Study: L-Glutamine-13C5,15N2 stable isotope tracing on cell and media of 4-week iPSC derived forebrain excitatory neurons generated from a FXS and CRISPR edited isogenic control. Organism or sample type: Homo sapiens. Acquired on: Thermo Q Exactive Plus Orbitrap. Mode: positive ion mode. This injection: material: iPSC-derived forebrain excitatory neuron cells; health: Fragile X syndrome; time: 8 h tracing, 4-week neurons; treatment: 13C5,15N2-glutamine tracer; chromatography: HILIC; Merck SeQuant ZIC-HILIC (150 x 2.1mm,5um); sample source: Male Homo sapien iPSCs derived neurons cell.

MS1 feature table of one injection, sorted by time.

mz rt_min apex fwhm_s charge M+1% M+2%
358.233 15.45 4.4e4 9 - - -
217.191 15.45 3.9e4 27 - - -
187.144 15.45 3.8e4 10 - - -
200.165 15.48 5.0e4 20 - - -
192.102 15.48 4.9e4 17 - - -
120.102 15.48 4.7e4 80 - - -
195.088 15.48 4.3e4 13 - - -
240.143 15.48 4.1e4 32 - - -
176.092 15.48 3.8e4 12 - - -
114.105 15.48 3.8e4 13 - - -
230.175 15.50 5.9e4 19 - - -
105.045 15.50 5.4e4 72 - - -
134.073 15.50 5.1e4 12 - - -
159.169 15.50 4.3e4 16 - - -
203.184 15.50 3.8e4 12 - - -
164.070 15.50 3.4e4 22 - - -
83.061 15.52 7.8e5 61 - - -
127.087 15.52 7.4e5 55 - - -
112.040 15.52 5.5e4 14 - - -
155.093 15.52 4.8e4 12 - - -
172.146 15.52 4.2e4 10 - - -
94.046 15.55 7.1e4 88 - - -
239.106 15.55 6.1e4 43 - - -
185.184 15.55 4.7e4 10 - - -
209.190 15.55 3.8e4 9 - - -
182.081 15.55 3.6e4 16 - - -
141.091 15.55 3.5e4 16 - - -
105.070 15.57 5.9e4 52 - - -
311.269 15.57 4.2e4 26 - - -
174.149 15.57 4.1e4 19 - - -
297.960 15.60 1.1e5 94 - - -
256.983 15.60 5.2e4 74 - - -
273.960 15.60 5.1e4 72 - - -
274.994 15.60 4.8e4 12 - - -
228.123 15.60 4.6e4 19 - - -
74.101 15.62 5.5e4 23 - - -
135.117 15.62 4.6e4 27 - - -
170.092 15.62 4.5e4 10 - - -
297.242 15.62 4.0e4 9 - - -
291.640 15.64 4.6e4 27 - - -
273.142 15.64 4.5e4 39 - - -
107.086 15.64 4.0e4 32 - - -
173.117 15.64 3.9e4 39 - - -
119.061 15.67 4.6e4 27 - - -
79.042 15.67 3.9e4 17 - - -
218.955 15.67 3.8e4 13 - - -
171.076 15.67 3.7e4 13 - - -
220.170 15.67 3.6e4 19 - - -
400.244 15.69 5.9e4 100 - - -
195.088 15.69 4.4e4 7 - - -
290.269 15.69 4.1e4 39 - - -
129.074 15.69 4.1e4 16 - - -
191.179 15.69 4.0e4 13 - - -
183.149 15.72 5.3e4 25 - - -
200.237 15.72 3.9e4 9 - - -
121.973 15.72 3.2e4 12 - - -
112.040 15.74 5.3e4 17 - - -
185.165 15.74 4.9e4 55 - - -
71.069 15.74 3.9e4 12 - - -
146.926 15.74 3.6e4 10 - - -
133.086 15.77 4.9e4 91 - - -
163.087 15.77 4.8e4 20 - - -
193.122 15.77 4.5e4 27 - - -
194.154 15.77 4.5e4 27 - - -
121.101 15.79 4.0e4 16 - - -
164.082 15.81 7.4e4 175 - - -
438.841 15.81 6.5e4 110 - - -
383.217 15.81 5.8e4 58 - - -
150.075 15.81 4.4e4 62 - - -
103.131 15.81 4.1e4 17 - - -
374.903 15.84 1.6e5 122 - - -
145.934 15.84 5.4e4 32 - - -
179.990 15.84 3.7e4 14 - - -
211.108 15.86 5.3e4 46 - - -
260.912 15.86 5.2e4 49 - - -
373.322 15.86 5.0e4 17 - - -
164.921 15.86 4.6e4 22 - - -
183.102 15.86 4.4e4 29 - - -
114.105 15.86 4.3e4 19 - - -
215.158 15.89 5.1e4 22 - - -
254.175 15.89 4.9e4 48 - - -
178.098 15.89 4.4e4 19 - - -
150.077 15.89 4.0e4 10 - - -
155.093 15.89 3.7e4 12 - - -
160.965 15.91 6.6e4 88 - - -
192.138 15.91 5.2e4 14 - - -
147.055 15.91 3.3e4 17 - - -
200.201 15.91 3.1e4 9 - - -
142.948 15.93 7.4e4 187 - - -
164.107 15.93 5.2e4 90 - - -
179.118 15.93 5.1e4 33 - - -
130.106 15.93 4.4e4 27 - - -
187.144 15.93 4.4e4 35 - - -
139.075 15.93 3.5e4 12 - - -
219.983 15.96 7.4e4 80 - - -
198.001 15.96 6.1e4 82 - - -
116.082 15.96 4.6e4 42 - - -
174.149 15.96 3.4e4 12 - - -
107.086 15.98 4.7e4 29 - - -
105.103 15.98 3.7e4 20 - - -
